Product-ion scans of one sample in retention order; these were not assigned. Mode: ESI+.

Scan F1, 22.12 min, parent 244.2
90.9(16) 116.9(71) 129.0(23) 131.0(27) 143.0(36) 144.9(100) 171.0(43) 174.1(48) 188.1(67) 216.2(19)

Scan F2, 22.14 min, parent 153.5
82.9(3) 83.9(100) 95.9(18) 96.9(7) 123.9(54) 124.9(4) 134.9(5) 136.1(5)

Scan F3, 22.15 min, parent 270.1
128.9(51) 143.0(38) 155.0(27) 169.0(59) 171.1(57) 197.0(67) 212.0(18) 214.0(100) 242.2(23) 270.2(26)

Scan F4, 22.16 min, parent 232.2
90.8(11) 116.9(16) 118.9(18) 126.0(14) 144.9(69) 147.0(20) 162.0(100) 176.1(12) 190.1(19) 232.2(48)

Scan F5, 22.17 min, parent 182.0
68.9(10) 70.9(11) 94.9(36) 110.9(10) 112.0(100) 126.0(6) 140.4(7) 153.9(6) 167.1(17) 182.1(33)

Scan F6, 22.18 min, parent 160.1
117.9(10) 119.0(17) 119.9(9) 127.9(31) 131.1(29) 132.0(69) 133.0(22) 143.0(79) 145.0(45) 160.0(100)

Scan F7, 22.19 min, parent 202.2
132.0(57) 145.9(100) 157.0(18) 160.1(20) 161.0(12) 173.1(14) 174.2(22) 184.0(14) 185.0(30) 202.1(68)

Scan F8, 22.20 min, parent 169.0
80.9(4) 90.9(3) 97.9(14) 98.9(6) 128.0(3) 129.1(3) 140.0(3) 140.9(100) 154.0(65) 169.0(53)

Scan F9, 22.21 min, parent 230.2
128.1(7) 132.0(4) 143.0(9) 144.9(12) 160.0(100) 174.1(11) 201.2(6) 202.1(5) 215.1(5) 230.1(26)

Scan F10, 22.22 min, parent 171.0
115.0(3) 126.9(2) 128.0(23) 128.9(8) 141.0(2) 142.9(100) 152.9(13) 155.9(3) 171.0(9)

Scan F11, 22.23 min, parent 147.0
54.9(2) 67.0(3) 78.8(3) 81.0(5) 90.8(26) 92.9(5) 104.8(98) 118.9(100) 146.9(22)

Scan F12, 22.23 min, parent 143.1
114.9(11) 126.9(11) 127.9(100) 143.0(49)

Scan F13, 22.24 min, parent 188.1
117.0(19) 131.9(15) 143.0(46) 145.0(55) 146.0(25) 148.0(38) 159.9(100) 170.0(36) 171.1(85) 188.0(44)

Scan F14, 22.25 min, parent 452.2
127.9(4) 143.0(4) 145.0(3) 171.1(15) 191.0(6) 244.1(4) 246.1(15) 264.2(100) 278.1(3) 434.2(92)

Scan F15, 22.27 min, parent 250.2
108.0(24) 143.1(37) 144.1(33) 147.9(22) 149.0(54) 150.0(100) 151.0(89) 168.0(21) 176.0(23) 177.0(33)

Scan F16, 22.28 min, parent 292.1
181.0(37) 189.1(65) 204.2(97) 218.0(56) 255.2(69) 263.3(58) 273.1(68) 274.1(85) 276.6(100) 292.1(84)

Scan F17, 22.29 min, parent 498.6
310.2(7) 406.2(7) 425.4(8) 428.2(19) 437.3(100) 462.0(10) 466.3(7) 480.5(18) 486.5(7) 489.3(15)

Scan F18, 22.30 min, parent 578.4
259.2(4) 268.2(11) 328.2(9) 354.2(5) 434.2(57) 456.3(78) 476.3(31) 505.2(95) 559.7(7) 560.3(100)

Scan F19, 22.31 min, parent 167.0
56.8(44) 65.9(10) 66.9(12) 67.8(60) 99.9(19) 109.9(24) 110.9(13) 124.9(12) 139.1(9) 152.0(100)

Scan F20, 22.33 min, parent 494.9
296.2(13) 333.5(19) 380.3(18) 420.8(27) 426.7(28) 448.2(20) 458.1(30) 476.3(100) 477.4(54) 485.6(33)

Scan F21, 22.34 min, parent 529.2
286.1(100) 363.3(32) 376.3(37) 411.5(35) 414.3(36) 437.3(57) 456.2(43) 473.5(26) 511.0(58) 511.7(27)

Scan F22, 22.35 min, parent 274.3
117.0(22) 131.0(22) 143.0(19) 145.0(100) 159.0(93) 161.0(20) 173.1(36) 187.1(45) 201.0(40) 204.1(69)

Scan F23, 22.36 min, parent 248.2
92.9(19) 106.9(22) 121.0(16) 133.0(13) 142.0(40) 147.0(24) 149.0(100) 166.0(35) 167.0(18) 174.9(22)

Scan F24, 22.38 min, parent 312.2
125.1(27) 156.0(26) 170.9(23) 171.7(37) 202.3(23) 224.1(39) 256.2(100) 294.2(69) 295.0(49) 312.2(71)

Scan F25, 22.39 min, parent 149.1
68.9(2) 78.8(7) 80.9(16) 82.9(2) 92.9(61) 94.9(4) 106.9(100) 121.0(65) 149.0(11)

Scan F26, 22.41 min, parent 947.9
431.3(77) 753.7(59) 773.5(71) 822.8(100) 847.4(69) 879.2(96) 903.9(64) 915.2(70) 929.5(79) 947.9(69)

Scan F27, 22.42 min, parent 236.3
80.7(26) 106.9(23) 116.9(37) 118.8(52) 123.0(47) 135.0(61) 149.0(33) 162.9(100) 167.0(63) 218.0(40)

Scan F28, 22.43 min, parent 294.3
112.8(39) 133.0(18) 194.2(22) 203.1(36) 210.1(31) 221.0(49) 248.3(20) 250.1(20) 265.4(19) 276.3(100)

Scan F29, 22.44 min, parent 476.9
265.1(23) 286.2(59) 287.2(100) 288.2(67) 415.3(60) 419.4(19) 433.5(25) 458.4(32) 459.5(20) 476.6(21)

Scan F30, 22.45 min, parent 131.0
90.9(29) 95.0(2) 103.0(72) 114.8(4) 115.9(4) 129.1(2) 131.0(100)

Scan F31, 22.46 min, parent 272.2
116.9(25) 130.9(47) 145.0(13) 157.0(15) 159.0(9) 171.0(41) 173.0(81) 181.1(9) 199.1(100) 216.0(24)

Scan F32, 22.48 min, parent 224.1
68.9(38) 73.9(100) 82.9(51) 93.0(24) 104.9(32) 107.0(36) 109.0(40) 133.0(89) 151.1(70) 167.9(42)

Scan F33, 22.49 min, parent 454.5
221.1(7) 264.2(35) 265.1(46) 266.2(35) 313.2(10) 408.2(9) 421.8(9) 425.4(9) 436.3(100) 454.2(8)

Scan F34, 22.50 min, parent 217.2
132.9(16) 144.0(14) 147.1(28) 156.9(16) 159.4(15) 161.1(38) 175.2(22) 189.2(30) 199.0(38) 217.0(100)

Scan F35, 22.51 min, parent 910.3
449.2(48) 664.7(100) 691.6(56) 841.7(49) 851.3(97) 867.0(65) 873.8(54) 891.7(60) 895.2(68) 904.2(51)

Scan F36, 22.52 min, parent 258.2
104.9(7) 117.0(60) 128.0(7) 130.0(7) 142.9(31) 144.9(100) 161.0(7) 171.0(35) 188.0(63) 230.0(17)

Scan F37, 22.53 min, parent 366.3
121.9(25) 138.1(6) 208.0(6) 237.1(7) 238.6(6) 264.1(24) 274.2(7) 289.1(100) 307.4(7) 348.3(15)

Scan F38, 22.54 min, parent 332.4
117.0(6) 118.9(82) 212.2(100) 214.2(30) 240.2(9)

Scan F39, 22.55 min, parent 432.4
171.0(35) 261.9(48) 300.9(47) 324.3(45) 362.2(53) 395.3(59) 400.5(56) 414.4(100) 415.2(41) 423.1(59)

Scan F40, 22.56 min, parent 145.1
66.9(2) 90.9(7) 103.7(33) 105.0(9) 114.9(2) 116.9(100) 129.9(24) 145.0(57)

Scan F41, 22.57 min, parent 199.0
128.9(28) 143.0(19) 153.1(4) 156.8(53) 166.1(3) 169.0(4) 170.0(6) 171.0(100) 181.1(26) 184.0(8)

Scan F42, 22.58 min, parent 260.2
118.9(16) 128.0(18) 131.1(21) 143.0(20) 144.9(41) 147.0(58) 173.1(36) 187.1(16) 230.1(14) 242.2(100)

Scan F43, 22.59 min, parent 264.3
107.0(9) 119.1(11) 133.0(16) 145.0(21) 147.0(21) 149.0(14) 163.0(13) 173.0(18) 190.9(100) 246.2(38)

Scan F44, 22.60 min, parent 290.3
151.1(17) 189.1(46) 203.2(23) 216.2(37) 234.3(16) 244.3(12) 262.1(19) 272.1(100) 276.1(34) 290.3(61)

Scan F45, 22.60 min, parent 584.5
207.1(11) 233.1(35) 249.2(12) 274.1(12) 309.1(12) 320.2(43) 325.1(10) 440.4(15) 500.2(100) 566.3(15)

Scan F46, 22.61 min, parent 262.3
90.7(20) 92.9(35) 105.0(19) 106.9(36) 121.1(25) 133.0(36) 146.9(45) 149.0(100) 175.0(50) 192.1(23)

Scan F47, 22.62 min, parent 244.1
90.9(13) 116.9(71) 129.0(15) 131.0(22) 143.0(31) 145.0(100) 171.1(38) 174.0(16) 188.0(50) 216.1(9)

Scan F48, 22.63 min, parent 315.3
184.9(60) 187.0(51) 242.3(45) 248.7(34) 255.1(32) 273.1(37) 278.7(38) 297.0(100) 298.2(30) 315.2(84)

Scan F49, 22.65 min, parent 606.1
280.2(5) 342.1(75) 462.4(34) 486.3(100) 490.4(5) 504.4(25) 532.3(5) 545.5(5) 587.4(6) 588.4(5)

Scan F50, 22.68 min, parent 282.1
134.0(35) 141.1(20) 154.0(44) 167.0(49) 168.9(53) 195.0(35) 196.9(20) 211.1(24) 212.1(100) 254.4(49)

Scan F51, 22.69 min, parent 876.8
788.8(54) 791.0(35) 816.3(51) 817.7(47) 840.2(64) 849.4(34) 852.3(29) 858.7(100) 865.8(36) 871.7(70)

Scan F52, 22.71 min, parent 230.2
90.8(45) 115.9(15) 128.9(71) 130.9(100) 131.9(23) 146.0(34) 157.0(24) 173.3(13) 174.0(75) 188.1(14)

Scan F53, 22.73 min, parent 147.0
66.9(4) 78.8(2) 80.9(7) 90.9(30) 92.9(4) 104.9(90) 105.9(4) 119.0(100) 147.0(20)

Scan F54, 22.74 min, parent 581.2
177.0(27) 179.0(20) 199.0(14) 200.0(8) 201.0(9) 289.1(20) 301.1(33) 355.2(33) 377.1(10) 479.3(100)

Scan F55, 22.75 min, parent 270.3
128.9(100) 141.0(15) 143.0(51) 167.1(14) 169.1(70) 171.0(72) 179.1(29) 197.1(88) 214.2(21) 242.3(35)

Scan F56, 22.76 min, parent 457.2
146.9(9) 176.9(57) 179.0(49) 215.0(10) 328.2(6) 355.2(100) 356.2(6) 373.3(7) 384.2(7) 439.0(7)

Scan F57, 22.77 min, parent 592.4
282.2(9) 448.2(60) 456.3(72) 470.3(16) 490.3(31) 505.3(15) 519.4(74) 528.5(6) 560.4(4) 574.4(100)

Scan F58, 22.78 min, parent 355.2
161.0(11) 162.0(5) 176.9(50) 179.1(7) 193.0(18) 215.1(21) 267.1(30) 323.2(100) 327.2(7) 337.2(13)

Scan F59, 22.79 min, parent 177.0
102.9(23) 116.9(4) 121.0(6) 130.9(100) 144.9(4) 148.9(78) 159.1(7) 177.0(4)

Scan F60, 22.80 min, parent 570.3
197.1(36) 259.1(25) 296.2(100) 303.2(19) 353.2(32) 377.1(40) 450.3(19) 468.2(35) 486.2(79) 552.3(60)

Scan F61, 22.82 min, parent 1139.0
348.2(30) 994.5(100) 1058.1(30) 1074.1(29) 1090.4(34) 1102.9(49) 1106.6(43) 1109.5(60) 1119.0(78) 1123.7(31)

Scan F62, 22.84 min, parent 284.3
128.9(65) 141.1(18) 143.0(66) 155.0(37) 169.0(86) 171.0(100) 179.0(26) 196.3(21) 197.1(77) 214.1(98)

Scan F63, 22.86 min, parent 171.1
90.8(3) 104.9(3) 114.9(3) 117.0(3) 128.0(9) 128.9(52) 142.9(100) 153.0(3) 156.0(16) 171.0(14)

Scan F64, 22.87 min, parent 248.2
92.9(18) 106.9(22) 120.9(16) 132.9(26) 142.0(31) 147.0(30) 149.1(100) 166.0(25) 167.1(12) 175.0(89)

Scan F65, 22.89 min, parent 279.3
94.9(35) 123.0(30) 137.0(30) 177.0(34) 187.1(28) 195.1(28) 209.2(41) 223.1(31) 243.2(71) 261.2(100)

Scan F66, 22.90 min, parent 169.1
128.0(2) 128.9(3) 141.0(100) 151.1(3) 154.0(73) 169.0(29)

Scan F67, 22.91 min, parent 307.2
188.1(35) 203.1(61) 249.3(59) 261.2(42) 275.2(53) 277.1(41) 279.1(49) 289.1(83) 292.2(100) 307.3(70)

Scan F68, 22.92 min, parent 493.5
327.2(66) 366.2(40) 378.2(81) 392.2(100) 393.3(75) 410.3(28) 415.2(27) 420.4(31) 475.3(92) 491.4(28)

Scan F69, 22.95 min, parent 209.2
120.8(6) 144.9(4) 149.0(15) 153.0(3) 167.0(2) 173.1(8) 177.0(100) 180.9(50) 191.0(35) 193.9(4)

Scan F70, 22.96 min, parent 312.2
218.0(28) 234.6(32) 246.5(43) 256.3(68) 261.7(22) 275.2(63) 284.1(41) 285.2(21) 297.7(29) 312.2(100)

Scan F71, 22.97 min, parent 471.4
297.2(39) 299.0(32) 324.2(24) 325.2(33) 332.2(66) 342.2(29) 356.2(31) 370.3(47) 398.3(100) 415.3(30)

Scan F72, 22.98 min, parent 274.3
104.9(29) 117.0(31) 118.9(63) 131.0(39) 132.9(50) 145.0(36) 159.0(43) 172.9(59) 175.0(100) 200.9(71)

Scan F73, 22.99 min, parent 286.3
116.8(12) 128.9(10) 131.1(45) 145.0(15) 157.0(18) 171.1(38) 173.0(75) 199.1(100) 216.2(13) 268.2(43)

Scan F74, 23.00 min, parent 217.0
135.1(18) 146.9(33) 161.0(30) 174.1(21) 175.0(44) 189.0(24) 199.1(17) 200.1(17) 203.6(19) 217.0(100)

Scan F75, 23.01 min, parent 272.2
116.9(69) 128.8(22) 130.9(100) 145.0(16) 157.1(14) 170.9(41) 173.1(64) 199.1(96) 216.2(27) 244.2(11)

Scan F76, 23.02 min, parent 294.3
189.0(82) 192.1(77) 209.0(67) 210.2(51) 235.1(60) 258.1(99) 263.0(57) 276.2(100) 279.3(67) 294.2(86)

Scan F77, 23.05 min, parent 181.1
66.9(13) 67.9(47) 71.0(59) 110.9(15) 112.0(61) 113.8(56) 125.0(78) 152.0(47) 153.0(17) 166.0(100)

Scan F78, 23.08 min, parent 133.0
54.9(3) 66.9(11) 78.9(3) 88.9(6) 90.9(62) 104.8(100) 132.9(15)

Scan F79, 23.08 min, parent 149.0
66.9(8) 79.0(10) 80.8(38) 82.9(4) 92.9(74) 105.0(3) 106.9(100) 120.4(3) 121.0(88) 149.0(14)

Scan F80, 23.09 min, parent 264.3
148.0(23) 149.0(74) 150.0(100) 151.1(68) 157.0(52) 158.0(34) 177.0(32) 181.1(41) 182.1(44) 190.9(56)

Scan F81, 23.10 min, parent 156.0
58.0(3) 68.9(22) 70.9(82) 85.8(100) 87.9(11) 99.8(12) 113.8(32) 128.9(3) 156.0(23)

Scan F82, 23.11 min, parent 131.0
73.9(1) 90.9(37) 102.8(26) 114.9(3) 115.9(5) 128.9(3) 131.0(100)

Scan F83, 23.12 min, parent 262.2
92.9(16) 107.0(19) 121.0(13) 133.0(11) 147.0(23) 149.0(100) 156.0(37) 175.1(18) 180.1(37) 181.1(17)

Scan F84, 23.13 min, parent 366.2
127.8(21) 242.2(34) 266.4(24) 281.3(25) 282.2(100) 295.3(21) 307.3(25) 310.1(30) 329.6(17) 366.2(38)

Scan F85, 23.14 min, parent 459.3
247.1(20) 285.2(23) 287.2(34) 312.1(32) 313.1(22) 320.3(30) 330.2(19) 385.2(16) 386.2(100) 403.3(41)

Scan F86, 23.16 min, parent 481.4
340.1(11) 341.3(16) 352.1(8) 380.4(14) 408.2(16) 410.1(100) 411.3(17) 463.4(11) 479.5(20) 481.3(87)

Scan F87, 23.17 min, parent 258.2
116.9(39) 130.0(7) 142.9(29) 144.9(100) 159.9(7) 171.0(31) 188.1(52) 202.3(7) 230.1(24) 240.2(11)

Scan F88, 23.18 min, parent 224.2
68.8(41) 78.9(46) 80.9(38) 90.9(37) 92.8(41) 108.9(52) 123.0(43) 137.0(55) 151.1(48) 168.2(100)

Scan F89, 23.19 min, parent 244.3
90.9(12) 117.0(61) 129.0(17) 130.9(17) 142.9(34) 144.9(100) 170.9(48) 174.1(20) 188.1(42) 216.1(23)

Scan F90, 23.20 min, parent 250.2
94.9(37) 107.0(22) 109.0(23) 116.9(23) 118.9(16) 135.0(49) 149.0(19) 163.0(16) 167.1(100) 177.1(41)

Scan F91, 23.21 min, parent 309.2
161.1(8) 221.0(87) 251.1(13) 253.0(100) 263.2(15) 272.8(10) 277.2(49) 281.1(10) 291.1(22) 309.1(20)

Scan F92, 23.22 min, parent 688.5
293.1(14) 295.3(15) 331.3(14) 333.2(15) 345.5(15) 358.3(15) 562.4(23) 614.3(16) 615.4(100) 670.5(40)

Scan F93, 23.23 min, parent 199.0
128.9(28) 142.9(17) 157.0(42) 157.9(6) 166.0(5) 170.1(10) 171.0(100) 180.9(23) 184.0(10) 199.2(7)

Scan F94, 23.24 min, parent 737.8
414.7(25) 484.5(22) 522.3(23) 539.5(24) 611.4(21) 637.3(21) 664.0(48) 705.2(27) 719.5(100) 737.7(65)

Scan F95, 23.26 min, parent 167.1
56.9(43) 67.3(17) 67.9(49) 94.8(23) 99.8(18) 111.0(13) 123.0(13) 125.0(13) 148.9(12) 152.0(100)

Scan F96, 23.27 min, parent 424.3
263.2(38) 281.1(40) 285.2(73) 297.1(67) 307.2(45) 309.1(38) 323.2(70) 325.2(76) 351.0(100) 396.3(54)

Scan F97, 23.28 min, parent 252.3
93.0(16) 94.9(21) 96.0(32) 109.0(15) 109.9(21) 152.9(15) 167.0(30) 168.1(100) 169.1(81) 179.0(19)

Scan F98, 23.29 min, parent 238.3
70.9(18) 82.9(26) 87.9(100) 104.9(23) 106.9(24) 109.0(25) 133.0(79) 150.9(36) 170.1(19) 196.0(28)

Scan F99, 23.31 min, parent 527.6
358.3(27) 365.3(21) 424.3(22) 426.2(22) 470.2(20) 491.4(22) 509.5(100) 510.6(38) 518.0(60) 527.3(44)

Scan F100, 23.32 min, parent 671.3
528.6(6) 545.6(8) 546.5(100) 598.6(10) 610.9(8) 611.7(9) 641.5(9) 651.6(6) 652.5(15) 653.5(29)

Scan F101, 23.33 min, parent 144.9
78.8(3) 90.9(6) 103.8(93) 104.9(16) 117.0(100) 128.1(2) 129.3(13) 130.0(19) 144.9(38)

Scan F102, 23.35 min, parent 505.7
428.3(29) 431.5(34) 432.4(46) 447.4(32) 454.4(37) 459.6(32) 476.3(35) 487.5(100) 496.4(66) 505.3(41)

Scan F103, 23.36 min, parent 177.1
106.9(35) 116.9(23) 120.9(50) 131.0(17) 132.9(16) 134.9(49) 147.2(14) 149.0(95) 159.1(100) 177.0(24)

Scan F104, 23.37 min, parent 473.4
219.1(14) 243.2(24) 257.2(12) 259.1(13) 285.3(24) 299.2(17) 312.1(17) 386.1(26) 400.4(100) 455.5(22)

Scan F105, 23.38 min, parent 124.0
80.0(3) 81.0(20) 82.9(92) 95.9(4) 106.8(17) 123.9(100)

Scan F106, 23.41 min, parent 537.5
199.0(8) 271.2(6) 287.2(14) 425.3(44) 464.3(10) 465.4(6) 491.4(6) 503.8(5) 519.4(6) 537.4(100)

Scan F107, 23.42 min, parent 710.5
378.2(34) 403.4(26) 444.3(48) 481.4(66) 529.3(34) 543.3(61) 583.4(100) 595.4(33) 609.5(41) 637.6(25)

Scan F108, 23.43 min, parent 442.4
229.1(31) 241.1(42) 242.1(25) 244.1(34) 255.1(35) 257.2(29) 267.1(36) 269.2(34) 281.1(26) 424.4(100)

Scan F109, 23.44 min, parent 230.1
90.9(30) 129.0(56) 131.0(100) 131.9(23) 145.9(29) 157.0(22) 173.3(10) 174.1(72) 188.2(17) 201.9(13)

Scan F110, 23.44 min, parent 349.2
247.2(3) 294.3(3) 307.3(10) 312.6(7) 320.4(4) 321.2(6) 331.3(10) 334.1(4) 340.0(8) 349.2(100)

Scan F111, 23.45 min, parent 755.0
533.5(63) 588.5(51) 613.6(67) 627.5(61) 695.4(40) 696.4(39) 727.0(68) 735.4(59) 736.4(87) 754.6(100)

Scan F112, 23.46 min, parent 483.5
221.2(43) 406.4(49) 423.4(41) 437.3(45) 440.1(59) 441.9(76) 446.7(56) 447.5(64) 465.2(100) 483.5(62)

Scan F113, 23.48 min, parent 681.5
480.4(100) 492.7(29) 516.4(44) 522.5(32) 537.5(32) 553.3(26) 554.4(35) 593.3(30) 663.4(57) 671.8(34)

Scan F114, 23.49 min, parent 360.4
116.9(3) 118.9(53) 240.2(100) 242.2(19) 268.4(19) 277.3(4) 316.1(4) 324.3(2) 338.1(3) 360.2(12)

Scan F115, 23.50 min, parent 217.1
80.9(18) 121.0(14) 146.9(13) 161.1(28) 175.0(15) 189.0(21) 199.1(17) 201.9(10) 203.5(9) 217.0(100)

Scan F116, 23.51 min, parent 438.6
277.1(44) 285.3(28) 295.1(28) 307.1(29) 308.5(29) 323.2(39) 365.2(27) 420.2(100) 421.4(26) 438.3(37)

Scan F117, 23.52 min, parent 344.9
257.4(11) 271.4(29) 280.2(8) 294.3(37) 295.2(11) 307.7(58) 308.4(100) 309.2(8) 316.7(20) 335.5(13)

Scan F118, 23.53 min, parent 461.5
199.1(39) 221.2(52) 289.3(29) 309.1(30) 314.2(42) 384.3(100) 388.3(77) 407.7(32) 417.4(55) 443.2(55)

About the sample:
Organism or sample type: Echinacea purpurea
Acquired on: LTQ XL
Material: root extract
Title: Analysis of botanicals and botanical supplements by LC-MS/MS-based molecular networking: approaches for annotating plant metabolites and authentication
